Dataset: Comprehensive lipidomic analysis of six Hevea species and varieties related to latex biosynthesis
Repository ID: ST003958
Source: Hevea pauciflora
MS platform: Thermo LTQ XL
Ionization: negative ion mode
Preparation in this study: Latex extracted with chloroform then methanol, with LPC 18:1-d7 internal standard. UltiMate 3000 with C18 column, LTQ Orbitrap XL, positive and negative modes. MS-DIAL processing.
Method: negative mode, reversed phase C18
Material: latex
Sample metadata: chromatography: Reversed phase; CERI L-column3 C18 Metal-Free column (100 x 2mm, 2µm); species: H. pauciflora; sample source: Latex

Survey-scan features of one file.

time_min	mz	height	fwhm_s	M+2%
0.19	214.9	2.7e3	13	-
0.24	543.1	8.1e3	94	-
0.38	641.1	1.0e4	37	-
0.39	544.1	2.4e3	13	-
0.40	298.9	2.2e3	6	-
0.63	214.9	2.3e3	14	-
0.73	250.2	2.5e3	15	-
0.75	544.1	2.0e3	9	-
0.78	1129.3	7.4e3	41	-
0.87	210.9	2.8e3	8	-
0.91	249.1	1.3e4	24	-
0.93	303.6	1.3e3	5	-
0.98	502.1	2.2e3	12	-
0.99	210.9	2.5e3	10	-
0.99	1262.7	2.1e3	10	-
1.02	233.2	7.9e3	20	-
1.09	249.1	1.5e4	29	-
1.18	501.1	1.2e4	11	-
1.35	880.4	2.4e3	20	-
1.39	1129.3	7.2e3	17	-
1.42	210.9	2.9e3	22	-
1.42	220.1	1.4e3	8	-
1.58	502.1	3.0e3	19	-
1.58	250.1	2.4e3	19	-
1.63	214.9	2.3e3	12	-
1.69	880.4	1.8e3	8	-
1.71	249.1	1.5e4	76	-
1.71	1262.7	2.6e3	22	-
1.72	210.9	3.4e3	12	-
1.75	250.2	2.0e3	14	-
1.97	210.9	4.5e3	28	-
2.00	543.1	7.1e3	62	-
2.07	1129.3	7.4e3	92	-
2.11	880.4	2.1e3	6	-
2.14	425.1	2.7e3	20	-
2.14	1262.7	2.3e3	23	-
2.36	544.1	2.1e3	5	-
2.37	219.9	2.8e3	15	-
2.40	501.1	1.2e4	20	-
2.40	425.1	5.8e3	10	-
